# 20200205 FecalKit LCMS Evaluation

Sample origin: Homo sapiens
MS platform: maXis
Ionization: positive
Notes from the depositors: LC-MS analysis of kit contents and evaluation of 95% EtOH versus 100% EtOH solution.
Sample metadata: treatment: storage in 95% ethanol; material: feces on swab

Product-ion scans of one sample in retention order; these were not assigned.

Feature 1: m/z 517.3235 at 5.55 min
peaks = [(79.0228, 3), (103.0128, 3), (121.0156, 10), (124.9741, 6), (139.0273, 49), (140.0306, 5), (141.0418, 3), (180.0821, 3), (184.0544, 59), (479.2046, 3), (499.3109, 4), (501.3551, 3), (515.3658, 14), (517.3250, 100)]

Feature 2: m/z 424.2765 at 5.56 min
peaks = [(123.0153, 3), (126.0360, 3), (142.0072, 4), (148.0383, 4), (154.9910, 7), (252.2552, 62), (253.2580, 11), (270.2668, 12), (293.1677, 4), (381.2404, 4), (406.2656, 7), (407.2773, 4), (422.2861, 5), (424.2772, 100)]

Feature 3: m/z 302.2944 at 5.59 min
peaks = [(81.0390, 6), (95.0575, 8), (109.0721, 3), (119.0595, 3), (121.0752, 5), (253.2578, 3), (254.2712, 6), (266.2686, 5), (282.2655, 25), (283.2685, 11), (284.2841, 73), (285.2859, 16), (300.2816, 8), (302.2942, 100)]

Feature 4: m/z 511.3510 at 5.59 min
peaks = [(136.0374, 8), (168.0814, 39), (180.0826, 10), (203.1259, 26), (219.1583, 95), (220.1629, 41), (275.1648, 9), (293.1742, 100), (294.1830, 29), (304.2858, 9), (350.2956, 90), (351.2986, 33), (509.3392, 10), (511.3489, 42)]

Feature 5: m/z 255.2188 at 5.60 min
peaks = [(81.0387, 100), (84.0589, 63), (95.0546, 70), (97.0354, 77), (109.0733, 40), (129.0628, 40), (139.0831, 40), (147.9853, 48), (186.1202, 44), (191.0862, 50), (199.1498, 55), (216.1104, 42), (219.1910, 45), (237.2085, 68)]

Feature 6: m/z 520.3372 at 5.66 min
peaks = [(86.0659, 5), (104.0797, 33), (105.0824, 1), (124.9749, 8), (141.0427, 5), (166.0411, 1), (184.0540, 79), (185.0587, 5), (258.0981, 2), (337.2657, 3), (502.3280, 4), (503.3267, 3), (517.3340, 1), (520.3371, 100)]

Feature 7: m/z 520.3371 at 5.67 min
peaks = [(86.0668, 5), (104.0796, 32), (124.9754, 7), (141.0430, 4), (166.0417, 2), (184.0545, 75), (185.0572, 4), (186.0557, 2), (258.1035, 2), (337.2627, 2), (502.3244, 4), (517.3177, 2), (517.3530, 2), (520.3364, 100)]

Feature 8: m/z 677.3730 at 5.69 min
peaks = [(185.0243, 1), (295.1816, 1), (343.2147, 9), (344.2192, 2), (347.0825, 1), (393.2510, 1), (512.3026, 1), (515.3146, 11), (516.3209, 3), (517.3325, 1), (674.3627, 3), (674.8652, 2), (675.3630, 1), (677.3730, 100)]

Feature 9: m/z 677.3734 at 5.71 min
peaks = [(295.1837, 1), (343.2148, 5), (344.2202, 1), (347.1606, 1), (512.3079, 1), (515.3175, 12), (516.3185, 3), (517.3239, 1), (593.8416, 1), (674.3636, 4), (674.8638, 3), (675.3652, 2), (675.8555, 1), (677.3727, 100)]

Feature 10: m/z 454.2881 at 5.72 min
peaks = [(154.9905, 9), (173.0013, 4), (216.0477, 4), (229.0314, 5), (239.2222, 2), (282.2673, 12), (283.2706, 2), (313.2634, 100), (314.2666, 18), (315.2723, 3), (393.2328, 6), (436.2769, 19), (437.2821, 5), (454.2880, 38)]

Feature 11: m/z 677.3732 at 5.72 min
peaks = [(266.1299, 1), (337.2282, 1), (338.2993, 1), (343.2133, 3), (344.2198, 1), (353.1625, 1), (515.3151, 17), (516.3208, 6), (517.3253, 2), (674.4043, 1), (674.8765, 2), (675.3552, 1), (675.4198, 1), (677.3733, 100)]

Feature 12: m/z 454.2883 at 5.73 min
peaks = [(98.9550, 1), (154.9893, 8), (173.0016, 2), (198.0359, 2), (216.0474, 4), (229.0331, 2), (282.2669, 9), (313.2643, 100), (314.2668, 21), (315.2669, 2), (393.2348, 8), (436.2775, 23), (437.2827, 5), (454.2888, 37)]

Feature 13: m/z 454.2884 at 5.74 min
peaks = [(98.9565, 2), (154.9890, 6), (173.0005, 2), (216.0476, 5), (229.0337, 3), (282.2673, 10), (283.2713, 2), (313.2634, 100), (314.2679, 22), (315.2726, 2), (393.2329, 9), (436.2784, 23), (437.2819, 5), (454.2887, 45)]

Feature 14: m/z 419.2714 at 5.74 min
peaks = [(113.9842, 1), (123.0158, 1), (133.0598, 1), (135.0943, 1), (147.0917, 3), (149.0737, 3), (203.1653, 1), (221.1327, 4), (251.1912, 1), (307.1847, 1), (359.2522, 3), (399.3160, 5), (417.2570, 24), (419.2720, 100)]

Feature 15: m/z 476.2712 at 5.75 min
peaks = [(120.9428, 4), (165.0699, 10), (176.9728, 4), (194.9840, 7), (251.0156, 5), (313.2634, 15), (413.3172, 6), (415.2149, 14), (433.2281, 100), (434.2297, 27), (473.2849, 4), (473.3448, 15), (474.3435, 6), (476.2711, 85)]

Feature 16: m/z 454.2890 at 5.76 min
peaks = [(98.9564, 3), (154.9879, 10), (173.0009, 3), (216.0471, 4), (229.0327, 5), (282.2666, 11), (313.2638, 100), (314.2676, 17), (315.2690, 3), (393.2344, 8), (394.2406, 2), (436.2776, 21), (437.2820, 6), (454.2889, 42)]

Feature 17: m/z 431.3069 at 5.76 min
peaks = [(106.0225, 43), (116.0083, 7), (145.0387, 49), (163.0514, 13), (187.0549, 8), (280.2529, 19), (287.1849, 7), (298.2643, 14), (326.2590, 100), (327.2605, 18), (413.2964, 68), (414.3025, 11), (415.3055, 8), (431.3065, 8)]

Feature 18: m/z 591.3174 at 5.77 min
peaks = [(166.0672, 2), (180.0836, 46), (181.0838, 6), (212.1151, 2), (225.0865, 2), (239.1045, 4), (271.1316, 8), (299.1274, 100), (300.1319, 19), (305.1775, 17), (533.3667, 6), (589.3561, 6), (589.4097, 2), (591.3182, 12)]

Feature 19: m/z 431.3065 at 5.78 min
peaks = [(106.0221, 37), (116.0084, 11), (145.0382, 33), (158.0590, 7), (163.0515, 25), (251.2255, 8), (280.2509, 12), (298.2610, 19), (326.2592, 100), (327.2639, 19), (395.2807, 8), (413.2948, 79), (414.3024, 17), (431.3070, 13)]

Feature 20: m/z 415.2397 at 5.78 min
peaks = [(135.0942, 2), (149.1092, 3), (163.1282, 3), (177.1464, 3), (203.1681, 3), (283.2282, 3), (301.2408, 7), (313.2022, 10), (314.2052, 4), (337.2070, 3), (399.3156, 8), (413.2918, 4), (413.3414, 6), (415.2397, 100)]

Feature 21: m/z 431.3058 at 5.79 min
peaks = [(106.0229, 44), (116.0085, 10), (145.0377, 61), (163.0505, 15), (251.2222, 11), (255.1970, 11), (280.2501, 18), (298.2636, 16), (326.2588, 100), (327.2644, 31), (413.2950, 66), (414.2980, 20), (415.3106, 10), (431.3090, 12)]

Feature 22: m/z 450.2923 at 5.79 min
peaks = [(81.0385, 6), (84.0504, 5), (91.0243, 6), (198.0395, 7), (278.2732, 43), (282.2659, 9), (296.2828, 29), (313.2626, 61), (366.2573, 5), (393.2367, 7), (432.2854, 14), (436.2756, 14), (448.3649, 6), (450.2962, 100)]

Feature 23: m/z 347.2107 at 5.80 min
peaks = [(84.0517, 3), (95.0326, 3), (109.0766, 3), (144.0612, 3), (182.8469, 3), (224.0192, 3), (227.0928, 3), (235.0452, 3), (236.0939, 3), (253.1816, 3), (285.2878, 7), (330.2889, 3), (345.2319, 19), (347.2099, 100)]

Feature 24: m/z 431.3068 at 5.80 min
peaks = [(106.0233, 28), (145.0372, 29), (163.0514, 17), (251.2204, 8), (255.1994, 9), (273.2071, 9), (298.2616, 20), (326.2585, 100), (327.2653, 17), (395.2828, 10), (413.2943, 75), (414.3000, 17), (415.3140, 17), (431.3118, 17)]

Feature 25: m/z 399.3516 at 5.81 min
peaks = [(81.0415, 1), (118.0243, 2), (135.0925, 2), (240.2517, 3), (296.2833, 100), (297.2866, 20), (298.2931, 2), (379.3018, 2), (381.3109, 2), (382.2595, 2), (383.3191, 4), (384.3245, 2), (397.2895, 6), (399.3508, 17)]

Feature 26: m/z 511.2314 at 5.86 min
peaks = [(378.1728, 3), (379.1842, 5), (380.1863, 2), (392.1932, 2), (393.2000, 8), (394.2036, 2), (407.2205, 2), (437.1923, 3), (438.1958, 2), (451.2070, 4), (452.2146, 11), (453.2209, 3), (509.3839, 1), (511.2311, 100)]

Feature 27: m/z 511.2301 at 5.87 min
peaks = [(377.1656, 2), (378.1764, 3), (379.1811, 5), (380.1864, 3), (391.1859, 1), (393.2003, 8), (394.2042, 3), (407.2208, 2), (437.1927, 3), (438.2023, 2), (451.2102, 3), (452.2151, 13), (453.2191, 4), (511.2311, 100)]

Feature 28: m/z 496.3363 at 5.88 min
peaks = [(86.0663, 8), (104.0793, 31), (105.0811, 3), (124.9750, 9), (165.0740, 2), (166.0405, 4), (184.0545, 86), (185.0569, 8), (217.1104, 2), (258.0998, 3), (313.2642, 3), (478.3236, 7), (479.3324, 2), (496.3368, 100)]

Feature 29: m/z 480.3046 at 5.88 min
peaks = [(165.0704, 14), (203.0901, 5), (216.0466, 4), (308.2817, 14), (309.2886, 4), (339.2789, 100), (340.2829, 33), (419.2543, 8), (443.3459, 6), (462.2974, 30), (463.3019, 6), (477.2748, 7), (477.3144, 11), (480.3057, 48)]

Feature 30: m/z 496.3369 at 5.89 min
peaks = [(86.0661, 3), (104.0797, 24), (105.0818, 2), (124.9750, 6), (166.0408, 2), (184.0546, 54), (185.0563, 4), (186.0612, 1), (258.0936, 1), (313.2624, 2), (325.2638, 1), (478.3293, 5), (479.3269, 2), (496.3369, 100)]

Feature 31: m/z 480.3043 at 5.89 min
peaks = [(165.0710, 11), (216.0447, 7), (308.2853, 12), (339.2805, 100), (340.2837, 22), (341.2834, 5), (419.2464, 8), (462.2939, 31), (463.2916, 9), (477.2545, 8), (477.3054, 9), (478.2651, 5), (478.3318, 5), (480.3040, 64)]

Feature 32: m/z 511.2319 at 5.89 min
peaks = [(352.3136, 3), (378.1765, 3), (379.1850, 5), (380.1946, 2), (392.1880, 2), (393.2001, 10), (394.1981, 2), (407.2134, 3), (437.1925, 3), (438.2029, 2), (451.2061, 4), (452.2156, 14), (453.2199, 4), (511.2308, 100)]

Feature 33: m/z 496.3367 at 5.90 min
peaks = [(86.0661, 2), (104.0797, 23), (105.0837, 1), (124.9745, 7), (166.0415, 2), (184.0542, 51), (185.0587, 2), (199.0156, 1), (313.2631, 1), (478.3220, 4), (479.3290, 2), (493.3157, 1), (494.3008, 1), (496.3363, 100)]

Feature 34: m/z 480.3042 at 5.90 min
peaks = [(154.9884, 6), (165.0709, 9), (308.2868, 15), (339.2805, 100), (340.2844, 27), (341.2865, 5), (419.2509, 7), (425.3352, 6), (443.3462, 8), (462.2935, 18), (463.2951, 8), (477.2662, 5), (477.3147, 6), (480.3026, 50)]

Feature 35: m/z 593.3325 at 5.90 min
peaks = [(180.0836, 33), (181.0846, 5), (217.1124, 3), (259.1304, 3), (273.1472, 6), (299.1321, 3), (301.1442, 100), (302.1471, 17), (303.1602, 6), (305.1736, 6), (345.1718, 4), (470.2583, 6), (591.3823, 4), (593.3325, 7)]

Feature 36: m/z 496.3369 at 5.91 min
peaks = [(86.0664, 3), (104.0795, 24), (105.0832, 1), (124.9752, 3), (166.0423, 2), (184.0544, 51), (185.0577, 3), (258.0945, 1), (313.2617, 2), (325.2630, 1), (419.2446, 1), (478.3262, 5), (479.3295, 2), (496.3369, 100)]

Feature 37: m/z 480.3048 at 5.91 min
peaks = [(165.0698, 6), (216.0474, 6), (308.2851, 11), (339.2809, 100), (340.2841, 28), (419.2570, 7), (425.3373, 6), (443.3453, 5), (462.2946, 23), (463.2989, 6), (477.2773, 5), (478.2822, 5), (478.3174, 7), (480.3022, 50)]

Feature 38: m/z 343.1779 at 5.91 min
peaks = [(81.0408, 8), (86.0655, 7), (109.0426, 7), (111.0906, 8), (123.0905, 12), (133.0765, 14), (240.2165, 7), (284.2812, 7), (298.2994, 6), (299.1884, 12), (327.2807, 7), (341.3051, 8), (341.3369, 13), (343.1785, 100)]

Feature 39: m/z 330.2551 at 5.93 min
peaks = [(76.0084, 82), (77.0127, 9), (93.0395, 11), (97.0748, 10), (121.0776, 26), (135.0936, 11), (149.1157, 8), (219.1943, 20), (237.2062, 24), (310.3021, 12), (312.2426, 100), (313.2459, 14), (328.3111, 11), (330.2541, 35)]

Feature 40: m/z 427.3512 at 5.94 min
peaks = [(111.0541, 100), (149.1109, 15), (163.1278, 14), (175.1300, 13), (177.1444, 24), (193.1404, 15), (203.1637, 15), (219.1590, 15), (233.1766, 14), (369.3087, 41), (397.3403, 14), (409.3402, 37), (410.3412, 17), (427.3519, 96)]

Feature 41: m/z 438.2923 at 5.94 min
peaks = [(112.0479, 13), (114.0643, 9), (158.0609, 39), (160.0759, 40), (177.1087, 12), (266.2705, 44), (267.2734, 10), (277.2039, 35), (278.2073, 8), (284.2821, 15), (299.2487, 8), (420.2826, 5), (436.3379, 24), (438.2932, 100)]

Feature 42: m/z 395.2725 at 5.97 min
peaks = [(81.0382, 9), (95.0572, 8), (99.0517, 9), (109.0737, 10), (118.0246, 9), (121.0768, 9), (122.0004, 9), (133.0774, 5), (149.1131, 8), (203.1234, 5), (317.2371, 100), (318.2410, 27), (393.2538, 5), (393.3421, 27)]

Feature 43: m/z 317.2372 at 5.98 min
peaks = [(79.0229, 9), (81.0023, 27), (81.0386, 21), (83.0537, 21), (99.0502, 17), (109.0739, 17), (123.0929, 10), (153.1071, 13), (241.0634, 11), (247.1343, 12), (298.2999, 45), (299.2302, 14), (315.2412, 18), (317.2366, 100)]

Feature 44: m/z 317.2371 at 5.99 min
peaks = [(81.0020, 61), (91.0240, 12), (97.0350, 18), (99.0530, 34), (121.0396, 16), (153.1022, 13), (175.1256, 13), (241.1029, 12), (247.1552, 11), (261.2065, 14), (268.2905, 27), (298.2963, 74), (299.3033, 16), (317.2392, 100)]

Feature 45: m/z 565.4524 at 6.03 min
peaks = [(95.0563, 5), (135.0930, 12), (149.1106, 13), (163.1266, 9), (177.1450, 7), (195.1191, 9), (223.1525, 5), (249.1710, 6), (263.1864, 6), (323.2639, 12), (341.2751, 20), (342.2774, 5), (359.2859, 100), (360.2900, 24)]

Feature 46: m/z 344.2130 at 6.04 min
peaks = [(84.0510, 4), (86.0665, 10), (95.0562, 1), (98.0687, 1), (112.0503, 3), (123.0901, 1), (135.0202, 43), (136.0228, 4), (222.1694, 5), (324.2692, 3), (325.2645, 4), (326.2656, 1), (342.2831, 3), (344.2131, 100)]

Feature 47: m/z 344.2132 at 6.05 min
peaks = [(83.0556, 2), (86.0664, 15), (87.0690, 1), (95.0581, 2), (96.0587, 1), (112.0494, 5), (135.0199, 48), (136.0219, 4), (222.1702, 3), (233.2163, 2), (324.2645, 5), (325.2695, 2), (342.2798, 3), (344.2137, 100)]

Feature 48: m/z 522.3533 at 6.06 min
peaks = [(86.0669, 4), (104.0799, 29), (105.0843, 1), (124.9743, 9), (166.0416, 3), (184.0548, 74), (185.0576, 5), (258.0934, 2), (339.2768, 4), (504.3391, 5), (505.3448, 2), (519.3286, 1), (520.3397, 2), (522.3522, 100)]

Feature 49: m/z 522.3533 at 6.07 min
peaks = [(86.0662, 5), (104.0796, 31), (105.0823, 2), (124.9755, 8), (166.0423, 3), (184.0540, 88), (185.0597, 5), (239.1176, 4), (257.1293, 3), (339.2780, 3), (402.2455, 2), (439.3099, 2), (504.3438, 8), (522.3537, 100)]

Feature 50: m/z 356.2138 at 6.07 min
peaks = [(81.0410, 9), (114.0397, 10), (131.0240, 16), (133.0772, 12), (135.0204, 100), (135.0925, 31), (149.1100, 10), (161.0411, 11), (175.0551, 7), (215.0900, 10), (234.1716, 17), (255.1235, 39), (257.1413, 7), (356.2147, 65)]

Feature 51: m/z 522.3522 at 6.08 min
peaks = [(86.0661, 6), (104.0798, 29), (124.9750, 6), (166.0418, 3), (184.0547, 77), (185.0577, 6), (239.1184, 9), (257.1295, 7), (275.1394, 7), (439.3029, 6), (457.3160, 3), (504.3429, 4), (505.3459, 3), (522.3524, 100)]

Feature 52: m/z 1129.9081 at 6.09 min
peaks = [(149.1102, 4), (163.1271, 4), (195.1199, 6), (249.1703, 4), (263.1877, 4), (323.2632, 7), (341.2752, 13), (359.2864, 100), (360.2896, 26), (735.5945, 8), (736.5991, 4), (753.6057, 32), (754.6094, 17), (755.6144, 5)]

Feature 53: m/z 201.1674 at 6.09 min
peaks = [(81.0392, 4), (83.0554, 5), (87.0173, 3), (89.0300, 15), (95.0589, 6), (97.0376, 3), (97.0740, 4), (101.0322, 6), (103.0474, 24), (109.0720, 3), (117.0654, 13), (121.0769, 3), (147.0933, 3), (201.1675, 100)]

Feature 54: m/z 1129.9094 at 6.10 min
peaks = [(149.1101, 5), (163.1273, 5), (195.1199, 6), (249.1708, 5), (263.1873, 5), (323.2632, 8), (341.2750, 14), (359.2868, 100), (360.2898, 30), (735.5956, 10), (736.5992, 5), (753.6068, 34), (754.6096, 20), (755.6137, 6)]

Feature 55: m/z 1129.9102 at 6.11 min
peaks = [(149.1100, 7), (163.1272, 7), (195.1199, 9), (249.1704, 7), (263.1870, 7), (323.2630, 11), (341.2751, 20), (359.2869, 100), (360.2900, 45), (735.5965, 12), (736.5993, 6), (753.6069, 33), (754.6104, 21), (755.6137, 7)]

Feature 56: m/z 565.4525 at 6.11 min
peaks = [(121.0761, 4), (135.0930, 10), (149.1104, 10), (163.1275, 6), (169.1026, 4), (177.1439, 5), (195.1199, 5), (209.1370, 4), (249.1710, 7), (323.2621, 8), (341.2752, 17), (359.2866, 100), (360.2916, 24), (361.2922, 4)]

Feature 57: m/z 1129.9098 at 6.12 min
peaks = [(149.1101, 7), (163.1271, 6), (195.1197, 9), (249.1706, 7), (263.1870, 7), (323.2628, 11), (341.2747, 20), (359.2868, 100), (360.2898, 43), (735.5955, 11), (736.5988, 6), (753.6071, 33), (754.6102, 22), (755.6141, 7)]

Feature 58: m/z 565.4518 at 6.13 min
peaks = [(109.0747, 5), (121.0757, 5), (135.0935, 9), (149.1103, 13), (163.1277, 8), (177.1435, 5), (195.1183, 5), (249.1725, 7), (263.1869, 5), (323.2638, 6), (341.2740, 20), (342.2799, 5), (359.2860, 100), (360.2903, 28)]

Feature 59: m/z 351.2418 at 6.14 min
peaks = [(83.0536, 1), (90.0270, 1), (135.0996, 1), (162.1031, 1), (195.0532, 1), (231.1275, 1), (247.1229, 1), (275.2268, 1), (279.1190, 1), (288.0732, 1), (307.2987, 1), (349.1739, 1), (349.3116, 2), (351.2415, 100)]

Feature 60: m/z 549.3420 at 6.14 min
peaks = [(180.0826, 12), (199.1052, 3), (200.1127, 2), (214.1316, 1), (227.1032, 2), (229.1540, 10), (230.1565, 2), (242.1259, 2), (257.1510, 100), (258.1540, 19), (259.1577, 1), (305.1746, 3), (547.3599, 1), (549.3424, 7)]

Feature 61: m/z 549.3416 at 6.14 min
peaks = [(180.0829, 10), (181.0864, 1), (199.1048, 3), (200.1121, 1), (214.1307, 1), (229.1543, 9), (230.1589, 1), (257.1513, 100), (258.1548, 18), (259.1563, 2), (305.1756, 5), (306.1769, 1), (547.3543, 2), (549.3423, 11)]

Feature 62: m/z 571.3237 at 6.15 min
peaks = [(148.0511, 9), (202.0663, 48), (203.0749, 5), (279.1337, 3), (315.1573, 49), (316.1596, 10), (327.1592, 23), (328.1633, 4), (351.2122, 2), (359.2853, 3), (568.3923, 2), (569.3436, 5), (569.3936, 2), (571.3248, 100)]

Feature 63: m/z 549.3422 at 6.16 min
peaks = [(180.0830, 9), (181.0872, 1), (199.1063, 3), (200.1120, 2), (227.1024, 1), (229.1545, 8), (230.1579, 1), (242.1259, 1), (257.1516, 100), (258.1547, 18), (259.1574, 2), (305.1750, 4), (549.3430, 11)]

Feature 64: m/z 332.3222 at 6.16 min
peaks = [(81.0390, 1), (91.0257, 4), (115.0279, 1), (117.0434, 2), (119.0600, 94), (120.0634, 10), (212.2215, 18), (213.2238, 3), (214.2386, 3), (240.2543, 1), (313.2610, 1), (330.3232, 1), (332.3225, 100)]

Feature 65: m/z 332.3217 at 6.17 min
peaks = [(81.0407, 1), (91.0236, 2), (117.0434, 4), (119.0600, 77), (120.0637, 9), (191.0912, 1), (212.2212, 16), (213.2237, 4), (214.2336, 2), (312.3143, 1), (332.3225, 100)]

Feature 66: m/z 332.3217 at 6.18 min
peaks = [(91.0255, 2), (109.0740, 1), (117.0441, 3), (119.0599, 92), (120.0631, 9), (212.2210, 16), (213.2249, 2), (214.2369, 3), (330.3244, 2), (332.3215, 100)]

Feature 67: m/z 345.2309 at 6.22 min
peaks = [(76.0084, 4), (83.0575, 2), (84.0597, 2), (94.9882, 1), (135.0954, 2), (139.0144, 4), (163.1305, 2), (197.1173, 1), (233.2164, 2), (279.2161, 2), (326.2603, 14), (327.1455, 1), (327.2557, 2), (345.2312, 100)]

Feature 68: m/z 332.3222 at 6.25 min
peaks = [(81.0404, 1), (91.0250, 6), (95.0575, 1), (117.0440, 1), (119.0598, 32), (120.0634, 2), (212.2205, 6), (213.2233, 1), (240.2536, 6), (241.2594, 1), (312.3185, 1), (315.2315, 1), (330.3277, 1), (332.3218, 100)]

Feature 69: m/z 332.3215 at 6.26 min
peaks = [(91.0249, 11), (92.0283, 1), (117.0440, 2), (119.0600, 37), (120.0619, 4), (203.1094, 1), (212.2208, 5), (213.2282, 1), (214.2407, 1), (240.2545, 18), (241.2565, 3), (312.3133, 1), (330.3311, 1), (332.3221, 100)]

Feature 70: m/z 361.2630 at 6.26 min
peaks = [(145.0768, 2), (149.1123, 2), (225.0042, 2), (243.1230, 2), (249.1712, 1), (256.2487, 1), (279.1357, 1), (284.2554, 2), (290.8757, 2), (313.2504, 1), (343.1883, 2), (359.2484, 10), (359.2836, 6), (361.2637, 100)]

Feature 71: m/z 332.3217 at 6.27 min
peaks = [(91.0249, 13), (92.0294, 1), (117.0434, 2), (118.0480, 1), (119.0603, 26), (120.0635, 2), (212.2206, 3), (213.2219, 1), (214.2353, 1), (240.2546, 16), (241.2586, 2), (312.3158, 1), (330.3265, 1), (332.3222, 100)]

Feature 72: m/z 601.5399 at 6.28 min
peaks = [(121.0757, 3), (135.0931, 5), (139.0886, 4), (149.1100, 5), (153.1056, 4), (163.1270, 4), (167.1221, 3), (181.1393, 3), (247.2279, 13), (248.2308, 3), (265.2397, 26), (266.2431, 5), (283.2515, 100), (284.2551, 22)]

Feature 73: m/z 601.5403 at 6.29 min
peaks = [(121.0761, 4), (135.0932, 6), (139.0885, 5), (149.1103, 6), (153.1057, 5), (163.1273, 5), (167.1227, 5), (177.1442, 4), (181.1395, 4), (247.2278, 19), (265.2397, 37), (266.2431, 7), (283.2519, 100), (284.2550, 32)]

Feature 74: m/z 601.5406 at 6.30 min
peaks = [(121.0759, 4), (135.0930, 5), (139.0886, 4), (149.1104, 5), (153.1056, 4), (163.1275, 4), (167.1230, 4), (177.1444, 4), (199.1522, 4), (247.2280, 15), (265.2398, 31), (266.2431, 6), (283.2519, 100), (284.2553, 28)]

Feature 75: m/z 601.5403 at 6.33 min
peaks = [(81.0392, 3), (135.0928, 5), (139.0883, 4), (149.1102, 4), (157.0998, 2), (163.1284, 3), (167.1213, 5), (181.1400, 2), (195.1561, 3), (247.2283, 13), (265.2399, 16), (266.2433, 6), (283.2515, 100), (284.2545, 19)]

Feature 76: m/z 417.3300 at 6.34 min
peaks = [(83.0550, 4), (137.0359, 73), (138.0391, 7), (151.0524, 3), (163.0558, 3), (177.0716, 8), (179.0872, 3), (189.0709, 3), (191.0885, 3), (203.0898, 4), (207.0839, 11), (217.1079, 4), (399.3188, 4), (417.3306, 100)]

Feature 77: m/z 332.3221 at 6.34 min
peaks = [(81.0382, 1), (91.0248, 13), (92.0285, 1), (117.0434, 1), (119.0599, 15), (120.0648, 1), (212.2198, 2), (214.2373, 1), (240.2537, 17), (241.2563, 3), (332.3218, 100)]

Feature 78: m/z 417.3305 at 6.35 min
peaks = [(83.0561, 3), (95.0577, 2), (137.0362, 57), (138.0385, 6), (163.0553, 5), (177.0703, 8), (189.0749, 3), (191.0889, 3), (203.0894, 3), (207.0851, 10), (208.0880, 2), (217.1056, 2), (399.3230, 4), (417.3309, 100)]

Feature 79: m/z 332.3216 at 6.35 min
peaks = [(91.0250, 11), (92.0278, 1), (119.0596, 10), (120.0630, 1), (212.2217, 2), (213.2269, 1), (240.2537, 17), (241.2577, 2), (330.3268, 1), (332.3221, 100)]

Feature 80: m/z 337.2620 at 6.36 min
peaks = [(81.0399, 1), (113.0337, 1), (121.0742, 1), (145.0816, 1), (192.0480, 1), (245.2118, 1), (254.2749, 1), (268.2874, 17), (269.2872, 4), (279.1121, 1), (310.3096, 1), (335.2591, 1), (335.3314, 2), (337.2629, 100)]

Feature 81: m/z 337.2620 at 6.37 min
peaks = [(81.0394, 1), (84.9970, 1), (93.0407, 2), (113.0319, 2), (133.0777, 1), (135.0923, 2), (149.1093, 1), (219.1921, 2), (268.2870, 23), (269.2902, 3), (293.2855, 2), (319.2532, 1), (335.2645, 3), (337.2628, 100)]

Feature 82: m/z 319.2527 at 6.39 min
peaks = [(81.0394, 14), (87.0143, 29), (93.0412, 8), (95.0206, 19), (95.0567, 12), (107.0584, 8), (113.0335, 100), (121.0760, 10), (133.0768, 8), (135.0941, 7), (223.1540, 13), (245.2121, 11), (301.2430, 8), (319.2534, 27)]

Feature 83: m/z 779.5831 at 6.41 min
peaks = [(359.2479, 100), (360.2509, 24), (361.2540, 3), (443.3084, 62), (444.3122, 17), (445.3140, 3), (461.3175, 2), (462.3217, 1)]

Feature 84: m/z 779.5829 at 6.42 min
peaks = [(359.2475, 100), (360.2515, 23), (361.2527, 3), (443.3084, 60), (444.3125, 18), (445.3163, 2), (461.3199, 2)]

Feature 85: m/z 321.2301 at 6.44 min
peaks = [(81.0396, 7), (87.0140, 21), (95.0209, 6), (95.0566, 6), (113.0335, 50), (114.0373, 6), (121.0767, 11), (133.0768, 6), (135.0931, 6), (245.2116, 13), (283.2312, 5), (301.2417, 6), (319.2537, 16), (321.2303, 100)]

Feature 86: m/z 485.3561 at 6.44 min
peaks = [(134.0724, 2), (144.0564, 2), (162.0708, 4), (208.0798, 10), (209.0855, 2), (321.2680, 4), (337.1940, 2), (355.2082, 3), (465.3526, 1), (482.3249, 2), (482.3686, 3), (483.3014, 2), (483.3747, 6), (485.3570, 100)]

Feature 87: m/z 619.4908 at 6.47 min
peaks = [(321.2300, 100), (322.2338, 19), (323.2359, 2), (393.9632, 1), (540.0030, 1)]

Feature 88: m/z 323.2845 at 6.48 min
peaks = [(81.0397, 3), (83.0543, 2), (87.0152, 3), (95.0568, 5), (97.0722, 2), (109.0748, 2), (121.0762, 3), (123.0917, 2), (135.0935, 4), (149.1100, 2), (287.2634, 3), (305.2731, 4), (321.2304, 100), (323.2850, 21)]

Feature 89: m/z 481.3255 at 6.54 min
peaks = [(137.0720, 2), (154.9894, 4), (165.0701, 16), (166.0705, 2), (205.1044, 2), (317.2425, 5), (333.2724, 5), (427.3431, 2), (463.3391, 3), (465.3621, 2), (469.2709, 2), (479.2964, 2), (479.3423, 4), (481.3253, 100)]

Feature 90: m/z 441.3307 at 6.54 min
peaks = [(109.0747, 9), (123.0924, 4), (135.0924, 5), (137.0717, 4), (147.0941, 4), (165.0707, 100), (166.0736, 11), (205.1048, 5), (299.2489, 4), (423.3241, 4), (439.1934, 4), (439.2721, 5), (439.3227, 5), (441.3292, 11)]

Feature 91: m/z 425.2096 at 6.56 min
peaks = [(81.0389, 4), (165.0693, 2), (281.1247, 3), (282.1273, 2), (324.3174, 44), (325.3177, 9), (365.1875, 8), (366.1902, 2), (387.2304, 2), (409.3274, 3), (409.3507, 2), (411.3044, 2), (423.3846, 6), (425.2085, 100)]
